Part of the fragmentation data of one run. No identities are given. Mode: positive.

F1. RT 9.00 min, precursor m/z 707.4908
ProductMz;Height
707.4902;999

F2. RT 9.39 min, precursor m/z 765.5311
ProductMz;Height
283.2659;53
765.5312;999

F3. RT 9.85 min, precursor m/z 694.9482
ProductMz;Height
133.0869;78
144.0744;137
166.0887;109
177.1107;82
333.1872;58
421.2451;57
691.4987;256
692.4938;295
694.9460;999

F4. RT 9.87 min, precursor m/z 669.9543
ProductMz;Height
133.0844;999
144.0763;945
166.0878;603
177.1124;948
188.1015;321
210.1138;319
221.1328;501
311.2956;642
312.2991;270
333.1853;621
377.2130;483
421.2411;455
457.3121;380

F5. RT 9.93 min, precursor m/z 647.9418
ProductMz;Height
133.0841;999
144.0750;591
177.1126;432
188.1002;461
333.1902;318
421.2379;307
646.0729;286

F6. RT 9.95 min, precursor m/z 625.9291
ProductMz;Height
133.0833;106
144.0738;45
177.1106;87
221.1385;55
283.2625;999
284.2634;157
311.2907;41

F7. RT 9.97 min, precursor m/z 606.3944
ProductMz;Height
133.0849;23
377.2114;27
603.4433;999
604.4462;797
606.3938;261

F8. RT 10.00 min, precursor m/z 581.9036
ProductMz;Height
133.0858;199
144.0754;65
166.0874;87
177.1106;149
199.0956;32
221.1408;43
283.2621;999
284.2664;273
285.2682;37
333.1861;65
377.2143;76

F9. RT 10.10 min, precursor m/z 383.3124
ProductMz;Height
212.2357;592
213.2390;66
216.2293;95
366.4092;84
383.3116;999

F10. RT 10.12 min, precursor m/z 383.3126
ProductMz;Height
212.2368;227
213.2405;45
366.4027;33
383.3120;999

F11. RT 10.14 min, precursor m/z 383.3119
ProductMz;Height
212.2370;101
213.2365;17
383.3118;999

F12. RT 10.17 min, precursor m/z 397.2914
ProductMz;Height
142.9389;73
395.2209;59
397.2912;999

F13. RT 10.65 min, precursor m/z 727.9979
ProductMz;Height
133.0859;999
144.0770;454
155.0992;460
166.0913;652
177.1133;703
188.1020;451
210.1178;388
221.1354;460

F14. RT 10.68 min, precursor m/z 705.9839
ProductMz;Height
117.0900;315
133.0826;703
144.0745;999
166.0855;627
177.1132;936
188.1050;503
210.1103;310
221.1361;357
232.1277;343
243.1213;280
331.1677;275
333.1892;312
377.2117;616
421.2360;349

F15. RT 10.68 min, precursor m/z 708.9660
ProductMz;Height
133.0860;123
144.0744;118
177.1120;69
232.1277;74
708.9623;999

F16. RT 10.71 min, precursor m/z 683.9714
ProductMz;Height
133.0850;999
144.0759;268
166.0887;446
177.1116;870
188.1059;320
210.1122;261
221.1396;303
265.1661;206
333.1839;213
377.2171;327
419.2093;239
421.2408;402
469.3437;259

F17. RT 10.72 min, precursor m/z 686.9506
ProductMz;Height
133.0849;101
144.0759;89
166.0876;76
177.1121;73
188.1013;82
377.2147;61
421.2413;66
657.3666;50
686.9517;999

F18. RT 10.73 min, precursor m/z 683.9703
ProductMz;Height
133.0850;645
144.0746;920
166.0888;936
177.1083;999
183.2108;268
188.1024;288
210.1140;324
289.1649;293
311.2995;299
333.1841;351
377.2114;432
421.2331;316
422.2388;286
485.3392;347
543.3892;321

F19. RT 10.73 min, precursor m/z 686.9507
ProductMz;Height
133.0847;72
144.0763;102
166.0869;53
177.1111;92
333.1939;52
686.9500;999

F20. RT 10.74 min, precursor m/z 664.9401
ProductMz;Height
133.0851;58
144.0758;64
166.0889;28
177.1104;63
188.1004;30
210.1118;43
221.1337;48
289.1627;26
377.2138;33
664.9368;999

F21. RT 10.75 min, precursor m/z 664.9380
ProductMz;Height
133.0844;65
144.0763;91
166.0877;91
177.1104;62
188.1019;33
221.1382;33
232.1297;34
613.3489;31
664.9370;999

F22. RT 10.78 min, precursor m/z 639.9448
ProductMz;Height
131.0748;184
133.0843;873
144.0743;999
155.0987;156
166.0876;252
177.1112;516
188.1014;261
199.0932;167
210.1134;290
221.1390;260
289.1604;139
311.2924;242
331.1668;155
333.1844;378
377.2123;242
419.2216;165
421.2413;237
485.3408;145
513.3702;131
543.3967;131
613.3288;153

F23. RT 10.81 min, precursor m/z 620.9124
ProductMz;Height
133.0843;50
134.0880;36
144.0758;46
166.0874;80
177.1114;60
333.1899;31
375.1846;34
377.2099;42
419.2242;41
421.2428;68
485.3414;27
617.4455;27
618.4461;45
620.9114;999

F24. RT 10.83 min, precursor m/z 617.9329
ProductMz;Height
133.0845;363
144.0754;308
146.0946;71
166.0841;106
177.1107;280
178.1129;121
188.1020;154
210.1166;74
221.1360;148
287.1444;93
331.1684;82
333.1824;69
377.2170;155
421.2377;144
455.3421;62
613.3419;113
614.3341;78
615.4453;999

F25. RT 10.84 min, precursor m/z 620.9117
ProductMz;Height
125.1296;48
133.0851;64
144.0760;78
177.1105;82
188.0990;84
333.1842;50
377.2096;65
421.2418;79
620.9125;999

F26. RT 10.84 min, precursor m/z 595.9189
ProductMz;Height
102.0672;199
133.0845;982
144.0760;794
166.0899;290
177.1105;999
188.1026;209
210.1127;211
221.1379;271
232.1335;288
309.1897;190
311.2914;226
333.1898;180
377.2153;254
378.2153;177
421.2448;229
471.3156;241
569.3148;214

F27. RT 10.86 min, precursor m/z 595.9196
ProductMz;Height
133.0845;971
144.0750;799
166.0886;269
177.1121;999
188.1001;471
221.1335;308
333.1854;354
377.2166;512
443.2991;225

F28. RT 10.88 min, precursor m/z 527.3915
ProductMz;Height
243.1226;12
313.2963;14
527.3911;999

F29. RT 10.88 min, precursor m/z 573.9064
ProductMz;Height
124.0780;116
133.0850;407
144.0742;228
177.1125;389
178.1123;190
221.1357;104
333.1871;228
377.2127;165
421.2514;171
569.3138;211
570.3078;113
571.4166;999

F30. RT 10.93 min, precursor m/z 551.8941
ProductMz;Height
124.0827;393
133.0855;999
144.0751;908
166.0887;361
177.1127;924
188.1019;374
221.1354;481
333.1793;486
421.2441;323

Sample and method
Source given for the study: Homo sapiens
Instrument: maXis
Preparation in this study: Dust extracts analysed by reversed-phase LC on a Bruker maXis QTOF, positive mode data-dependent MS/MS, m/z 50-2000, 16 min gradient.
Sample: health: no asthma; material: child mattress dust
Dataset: Mattress Dust
Repository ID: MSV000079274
